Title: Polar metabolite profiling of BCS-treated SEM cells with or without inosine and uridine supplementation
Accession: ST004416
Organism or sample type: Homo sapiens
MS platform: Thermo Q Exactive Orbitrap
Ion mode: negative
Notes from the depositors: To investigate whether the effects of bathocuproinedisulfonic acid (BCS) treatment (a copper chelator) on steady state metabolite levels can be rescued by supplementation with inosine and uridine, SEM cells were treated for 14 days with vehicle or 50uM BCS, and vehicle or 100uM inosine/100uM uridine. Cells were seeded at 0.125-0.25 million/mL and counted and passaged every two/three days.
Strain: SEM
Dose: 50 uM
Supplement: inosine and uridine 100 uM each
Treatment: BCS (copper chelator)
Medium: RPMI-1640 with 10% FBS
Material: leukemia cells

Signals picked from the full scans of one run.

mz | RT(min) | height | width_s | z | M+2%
345.057 | 8.62 | 5.1e5 | 17 | - | -
177.041 | 8.64 | 4.9e5 | 14 | - | -
244.059 | 8.66 | 1.0e6 | 22 | - | -
104.036 | 8.66 | 7.3e5 | 8 | - | -
523.074 | 8.66 | 6.6e5 | 29 | - | -
339.200 | 8.66 | 4.8e5 | 30 | - | -
258.985 | 8.66 | 3.2e5 | 6 | - | -
306.056 | 8.68 | 8.7e5 | 18 | - | -
88.988 | 8.68 | 6.3e5 | 7 | - | -
550.117 | 8.68 | 4.4e5 | 14 | - | -
394.951 | 8.68 | 2.9e5 | 15 | - | -
396.998 | 8.70 | 7.4e5 | 14 | - | -
686.124 | 8.70 | 5.9e5 | 14 | - | -
525.036 | 8.70 | 5.3e5 | 13 | - | -
176.090 | 8.70 | 4.2e5 | 7 | - | -
292.067 | 8.70 | 2.7e5 | 11 | - | -
102.020 | 8.70 | 2.3e5 | 21 | - | -
251.024 | 8.72 | 7.9e5 | 15 | - | -
431.077 | 8.72 | 3.2e5 | 22 | - | -
155.994 | 8.73 | 1.3e6 | 14 | - | -
137.042 | 8.73 | 6.3e5 | 22 | - | -
78.959 | 8.73 | 4.0e5 | 8 | - | -
350.049 | 8.73 | 3.5e5 | 22 | - | -
324.066 | 8.73 | 3.4e5 | 15 | - | -
156.003 | 8.73 | 2.8e5 | 21 | - | -
507.079 | 8.75 | 6.2e5 | 18 | - | -
488.073 | 8.75 | 3.4e5 | 18 | - | -
134.049 | 8.75 | 3.0e5 | 8 | - | -
108.005 | 8.75 | 2.7e5 | 17 | - | -
426.937 | 8.75 | 2.6e5 | 13 | - | -
405.067 | 8.75 | 2.3e5 | 17 | - | -
261.073 | 8.77 | 1.2e6 | 13 | - | -
319.048 | 8.77 | 4.0e5 | 14 | - | -
487.200 | 8.77 | 3.9e5 | 29 | - | -
98.967 | 8.77 | 3.1e5 | 21 | - | -
112.005 | 8.77 | 1.9e5 | 6 | - | -
132.032 | 8.79 | 7.8e5 | 16 | - | -
675.072 | 8.79 | 7.1e5 | 11 | - | -
311.169 | 8.79 | 7.0e5 | 54 | - | -
170.010 | 8.79 | 6.3e5 | 32 | - | -
369.021 | 8.79 | 5.2e5 | 9 | - | -
157.125 | 8.79 | 4.4e5 | 24 | - | -
306.066 | 8.79 | 3.6e5 | 13 | - | -
279.072 | 8.79 | 3.5e5 | 8 | - | -
349.059 | 8.79 | 3.0e5 | 28 | - | -
321.083 | 8.79 | 2.9e5 | 16 | - | -
152.036 | 8.79 | 2.5e5 | 21 | - | -
217.036 | 8.79 | 2.3e5 | 8 | - | -
265.020 | 8.79 | 2.2e5 | 6 | - | -
139.995 | 8.79 | 2.0e5 | 40 | - | -
165.020 | 8.79 | 1.8e5 | 14 | - | -
80.965 | 8.81 | 1.4e6 | 183 | - | -
78.959 | 8.81 | 7.3e5 | 8 | - | -
86.001 | 8.81 | 5.8e5 | 18 | - | -
425.085 | 8.81 | 3.0e5 | 22 | - | -
343.020 | 8.83 | 6.8e5 | 8 | - | -
453.088 | 8.83 | 6.4e5 | 28 | - | -
355.024 | 8.83 | 6.1e5 | 8 | - | -
396.971 | 8.83 | 4.0e5 | 51 | - | -
479.085 | 8.83 | 3.3e5 | 24 | - | -
168.013 | 8.83 | 2.5e5 | 17 | - | -
297.153 | 8.83 | 2.2e5 | 46 | - | -
164.029 | 8.83 | 2.0e5 | 21 | - | -
154.016 | 8.85 | 1.1e6 | 61 | - | -
349.042 | 8.85 | 8.4e5 | 28 | - | -
363.057 | 8.85 | 7.0e5 | 17 | - | -
257.007 | 8.85 | 4.7e5 | 9 | - | -
566.979 | 8.85 | 4.4e5 | 16 | - | -
80.975 | 8.85 | 3.0e5 | 9 | - | -
242.013 | 8.85 | 2.8e5 | 13 | - | -
151.995 | 8.85 | 2.4e5 | 6 | - | -
199.026 | 8.85 | 2.1e5 | 30 | - | -
335.062 | 8.87 | 7.1e5 | 16 | - | -
205.036 | 8.87 | 4.8e5 | 13 | - | -
174.780 | 8.87 | 2.1e5 | 13 | - | -
367.973 | 8.87 | 1.8e5 | 17 | - | -
505.064 | 8.89 | 6.7e5 | 46 | - | -
619.098 | 8.89 | 5.2e5 | 23 | - | -
175.049 | 8.89 | 4.5e5 | 12 | - | -
389.053 | 8.89 | 3.5e5 | 8 | - | -
395.083 | 8.89 | 2.4e5 | 32 | - | -
449.074 | 8.89 | 2.2e5 | 20 | - | -
433.080 | 8.89 | 1.9e5 | 14 | - | -
174.962 | 8.91 | 1.4e6 | 7 | - | -
197.007 | 8.91 | 7.5e5 | 25 | - | -
423.078 | 8.91 | 4.4e5 | 15 | - | -
465.069 | 8.91 | 1.5e5 | 24 | - | -
477.069 | 8.93 | 5.7e5 | 21 | - | -
199.991 | 8.93 | 2.6e5 | 22 | - | -
96.977 | 8.93 | 2.1e5 | 43 | - | -
175.078 | 8.93 | 2.0e5 | 6 | - | -
437.083 | 8.95 | 5.2e5 | 14 | - | -
390.998 | 8.95 | 2.6e5 | 21 | - | -
297.083 | 8.95 | 2.5e5 | 17 | - | -
129.040 | 8.95 | 2.0e5 | 20 | - | -
329.051 | 8.95 | 2.0e5 | 21 | - | -
114.021 | 8.96 | 2.4e5 | 14 | - | -
405.048 | 8.96 | 2.2e5 | 12 | - | -
86.025 | 8.96 | 2.0e5 | 9 | - | -
221.031 | 8.96 | 2.0e5 | 12 | - | -
91.022 | 8.96 | 1.7e5 | 18 | - | -
201.041 | 8.96 | 1.5e5 | 12 | - | -
99.007 | 8.96 | 1.4e5 | 7 | - | -
175.044 | 8.98 | 7.2e5 | 14 | - | -
335.043 | 8.98 | 7.0e5 | 27 | - | -
233.031 | 8.98 | 6.8e5 | 6 | - | -
551.069 | 8.98 | 6.7e5 | 12 | - | -
389.033 | 8.98 | 6.5e5 | 18 | - | -
88.988 | 8.98 | 6.3e5 | 31 | - | -
362.041 | 8.98 | 6.0e5 | 25 | - | -
390.048 | 8.98 | 5.5e5 | 5 | - | -
229.986 | 8.98 | 5.4e5 | 7 | - | -
426.070 | 8.98 | 5.0e5 | 6 | - | -
350.975 | 8.98 | 4.7e5 | 6 | - | -
234.992 | 8.98 | 4.6e5 | 9 | - | -
307.988 | 8.98 | 4.2e5 | 16 | - | -
119.000 | 8.98 | 4.0e5 | 6 | - | -
494.082 | 8.98 | 3.7e5 | 17 | - | -
327.033 | 8.98 | 3.6e5 | 12 | - | -
122.992 | 8.98 | 3.2e5 | 18 | - | -
189.041 | 8.98 | 3.2e5 | 21 | - | -
76.012 | 8.98 | 3.1e5 | 13 | - | -
200.025 | 8.98 | 2.8e5 | 12 | - | -
276.987 | 8.98 | 2.8e5 | 10 | - | -
273.006 | 8.98 | 2.6e5 | 15 | - | -
116.984 | 8.98 | 2.6e5 | 16 | - | -
242.176 | 8.98 | 2.5e5 | 18 | - | -
159.031 | 8.98 | 2.5e5 | 16 | - | -
171.031 | 8.98 | 2.4e5 | 21 | - | -
202.037 | 8.98 | 2.4e5 | 9 | - | -
295.885 | 8.98 | 2.2e5 | 24 | - | -
229.036 | 8.98 | 2.2e5 | 20 | - | -
260.992 | 8.98 | 2.0e5 | 7 | - | -
410.960 | 8.98 | 1.9e5 | 23 | - | -
326.188 | 8.98 | 1.8e5 | 18 | - | -
373.026 | 8.98 | 1.5e5 | 13 | - | -
95.014 | 8.98 | 1.4e5 | 13 | - | -
274.003 | 8.98 | 1.3e5 | 13 | - | -
495.079 | 9.00 | 1.2e6 | 14 | 1 | -
267.072 | 9.00 | 1.1e6 | 16 | 1 | -
249.062 | 9.00 | 8.6e5 | 17 | - | -
153.021 | 9.00 | 2.4e5 | 22 | - | -
428.027 | 9.00 | 1.4e5 | 22 | - | -
323.029 | 9.02 | 4.6e5 | 13 | - | -
278.999 | 9.02 | 4.2e5 | 26 | - | -
339.959 | 9.02 | 4.0e5 | 13 | - | -
311.062 | 9.02 | 3.3e5 | 29 | - | -
409.007 | 9.02 | 2.9e5 | 23 | - | -
112.005 | 9.02 | 2.1e5 | 39 | - | -
149.047 | 9.02 | 1.9e5 | 18 | - | -
148.034 | 9.04 | 1.6e6 | 9 | - | -
331.048 | 9.04 | 6.6e5 | 9 | - | -
191.010 | 9.04 | 3.3e5 | 22 | - | -
275.013 | 9.04 | 2.2e5 | 15 | - | -
128.000 | 9.04 | 1.8e5 | 40 | - | -
297.883 | 9.04 | 1.4e5 | 16 | - | -
529.084 | 9.06 | 5.3e5 | 10 | - | -
511.074 | 9.06 | 4.5e5 | 13 | - | -
134.049 | 9.06 | 2.7e5 | 21 | - | -
377.053 | 9.06 | 2.4e5 | 20 | - | -
330.052 | 9.06 | 2.3e5 | 12 | - | -
396.068 | 9.06 | 1.7e5 | 15 | - | -
193.036 | 9.08 | 3.2e5 | 42 | - | -
471.025 | 9.08 | 3.1e5 | 27 | - | -
513.090 | 9.08 | 1.9e5 | 7 | - | -
804.091 | 9.08 | 1.5e5 | 6 | - | -
483.080 | 9.08 | 1.0e5 | 7 | - | -
164.058 | 9.10 | 1.2e6 | 23 | - | -
346.046 | 9.10 | 4.0e5 | 33 | - | -
346.056 | 9.10 | 2.8e5 | 22 | - | -
136.005 | 9.10 | 2.3e5 | 16 | - | -
510.077 | 9.10 | 1.7e5 | 10 | - | -
628.058 | 9.10 | 1.7e5 | 9 | - | -
528.088 | 9.10 | 1.3e5 | 8 | - | -
265.056 | 9.12 | 1.3e6 | 22 | 1 | -
219.052 | 9.12 | 3.7e5 | 22 | - | -
383.063 | 9.12 | 2.7e5 | 27 | - | -
165.021 | 9.12 | 2.6e5 | 7 | - | -
141.021 | 9.12 | 2.5e5 | 16 | - | -
481.039 | 9.12 | 2.0e5 | 8 | - | -
189.053 | 9.12 | 1.7e5 | 16 | - | -
154.001 | 9.12 | 1.3e5 | 8 | - | -
284.267 | 9.12 | 1.1e5 | 8 | - | -
336.327 | 9.12 | 1.1e5 | 8 | - | -
203.020 | 9.12 | 9.9e4 | 8 | - | -
302.533 | 9.14 | 1.6e6 | 18 | 2 | -
427.025 | 9.14 | 4.4e5 | 27 | - | -
364.057 | 9.14 | 3.4e5 | 12 | - | -
345.023 | 9.14 | 2.0e5 | 15 | - | -
382.965 | 9.14 | 1.9e5 | 42 | - | -
191.057 | 9.14 | 1.8e5 | 16 | - | -
151.005 | 9.14 | 1.5e5 | 21 | - | -
115.041 | 9.14 | 1.1e5 | 10 | - | -
275.041 | 9.16 | 1.0e6 | 38 | - | -
147.024 | 9.16 | 3.0e5 | 12 | - | -
168.992 | 9.16 | 2.5e5 | 16 | - | -
71.014 | 9.18 | 1.5e6 | 13 | - | -
365.053 | 9.18 | 1.2e6 | 16 | - | -
428.950 | 9.18 | 3.3e5 | 22 | - | -
613.142 | 9.18 | 2.7e5 | 17 | - | -
